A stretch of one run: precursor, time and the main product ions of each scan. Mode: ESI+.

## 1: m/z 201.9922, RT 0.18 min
84.9597 10
97.0076 77
115.9791 11
120.0236 33
130.0079 66
131.9740 26
148.0185 100
149.9846 16
159.9690 12
162.0081 14

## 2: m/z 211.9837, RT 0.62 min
57.9686 6
60.0478 7
82.0264 30
84.9594 6
90.9678 6
105.0336 68
149.0598 100
150.0624 9
161.1801 7
200.9721 7

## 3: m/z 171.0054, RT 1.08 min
84.9596 8
90.9032 8
99.0031 9
122.0193 53
125.9606 11
130.9663 8
132.0036 14
148.9771 29
149.9404 26
150.0143 100

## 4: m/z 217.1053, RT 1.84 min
103.0779 7
111.0444 7
130.9338 7
155.0698 29
157.0254 12
173.0810 11
176.9717 44
194.9430 36
198.2328 8
217.1043 100

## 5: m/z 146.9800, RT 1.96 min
64.9276 14
88.9524 10
92.0182 3
97.0075 10
105.9538 6
122.0192 9
123.9643 100
124.0149 56
142.0254 10
146.9804 3

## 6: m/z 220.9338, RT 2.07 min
90.9767 100
148.0179 19
166.0290 19
174.9851 17
178.0946 12

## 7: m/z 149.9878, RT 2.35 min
67.9351 9
77.9989 8
86.0064 13
87.0041 100
96.0093 17
98.0135 8
110.0201 9
113.9637 32
126.9720 9
131.9742 24

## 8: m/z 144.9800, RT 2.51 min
62.9294 17
103.9555 10
121.9661 100
144.9821 5

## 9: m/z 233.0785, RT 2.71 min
57.0704 2
157.0497 4
168.9467 5
215.0892 100
216.0930 2
233.0784 31

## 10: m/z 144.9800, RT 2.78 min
62.9294 16
103.9555 14
121.9661 100
144.9821 4

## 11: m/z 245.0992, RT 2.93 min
116.9517 13
134.9627 5
163.1478 2
180.1750 1
180.9551 25
198.9650 2
203.9710 1
226.1806 11
227.1836 3
245.0991 100

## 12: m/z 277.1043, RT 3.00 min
95.9126 2
123.9411 3
134.9786 2
186.8192 2
258.8142 2
259.1149 100
260.1188 4
263.1877 2
277.1034 58

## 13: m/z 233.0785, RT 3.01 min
73.0285 5
83.0964 3
96.9219 5
107.9668 11
123.9720 5
167.9618 4
205.0788 3
209.9519 3
215.0890 100
233.0781 24

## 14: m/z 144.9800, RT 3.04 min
62.9294 18
103.9555 13
121.9661 100
144.9821 5

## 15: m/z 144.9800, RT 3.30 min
62.9294 17
103.9555 11
121.9661 100
144.9821 5

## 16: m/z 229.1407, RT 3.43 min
118.9493 7
118.9672 9
119.9752 34
120.9753 6
121.9726 26
141.9834 6
163.9650 34
164.9663 9
165.9626 29
229.1412 100

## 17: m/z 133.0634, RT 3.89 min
64.9277 6
65.0265 6
89.0021 100
90.0007 14
98.0074 60
99.0060 15
112.0182 5
117.9592 29
123.9645 12
133.0635 34

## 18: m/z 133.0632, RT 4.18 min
65.0264 8
86.0965 8
89.0020 100
90.0007 22
98.0072 97
99.0059 7
117.9596 28
118.9673 7
123.9644 7
133.0635 39

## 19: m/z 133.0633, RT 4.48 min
64.9276 17
86.0965 7
89.0021 100
90.0006 17
97.0096 7
98.0072 100
99.0059 18
107.0123 8
117.9597 25
123.9646 10

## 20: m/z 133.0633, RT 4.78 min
64.9276 25
65.0264 6
86.0963 8
89.0020 100
97.0094 7
98.0073 77
99.0059 9
117.9595 24
123.9643 20
133.0635 23

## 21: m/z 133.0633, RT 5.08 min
64.9276 22
86.0965 18
88.0046 5
89.0019 100
90.0009 25
98.0073 67
99.0060 8
117.9597 25
123.9645 28
133.0633 9

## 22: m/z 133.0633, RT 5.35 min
62.9293 8
64.9276 27
86.0963 12
89.0020 100
92.0368 8
98.0073 100
99.0060 8
117.9594 26
123.9646 29
133.0635 40

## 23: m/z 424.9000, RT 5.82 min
90.9766 100
158.9639 3
220.9346 64
288.9213 33

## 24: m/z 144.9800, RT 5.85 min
62.9294 17
81.0144 10
90.0196 7
103.9555 11
121.9661 100
144.9821 4

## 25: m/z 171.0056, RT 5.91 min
72.0446 5
88.9526 100
89.0709 7
97.0075 11
106.9631 25
120.0237 6
124.9737 14
130.0080 7
147.9897 9
148.0180 11

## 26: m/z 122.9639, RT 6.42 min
56.9652 28
70.0128 16
79.0180 100
88.0231 45

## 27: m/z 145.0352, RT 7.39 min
56.9653 3
84.9598 100
97.0076 6
102.9702 26
120.9808 14
121.9661 9
122.0192 73

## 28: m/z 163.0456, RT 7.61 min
80.9452 13
84.9598 40
102.9702 11
105.0336 14
116.9661 43
120.9808 5
139.9821 100
140.0298 21
140.9815 5
163.0460 11

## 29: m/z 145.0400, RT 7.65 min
56.9652 4
84.9598 100
97.0078 4
102.9703 25
120.9808 13
121.9662 6
122.0192 57

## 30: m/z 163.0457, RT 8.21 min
80.9451 14
84.9597 43
98.9555 5
102.9701 10
105.0334 14
116.9660 42
120.9808 7
139.9821 100
140.0297 19
163.0465 7

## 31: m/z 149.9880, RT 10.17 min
67.9352 16
86.0064 13
87.0041 100
96.0093 17
113.9635 28
122.0192 10
126.9718 18
131.9741 21
140.9515 8
144.9825 12

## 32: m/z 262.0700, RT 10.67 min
53.9671 1
58.0655 3
112.9790 2
234.0783 17
262.0734 100

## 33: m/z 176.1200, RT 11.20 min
78.8993 5
134.0710 8
135.0793 9
135.0920 7
159.0925 4
176.1184 100

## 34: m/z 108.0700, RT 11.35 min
57.9416 10
63.0142 11
67.0419 16
68.0500 11
108.0690 100

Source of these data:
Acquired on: Q Exactive
Run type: blank
Method: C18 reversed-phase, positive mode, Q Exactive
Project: SEED - - part 1 Jan 2018
Tags: SEED, Human
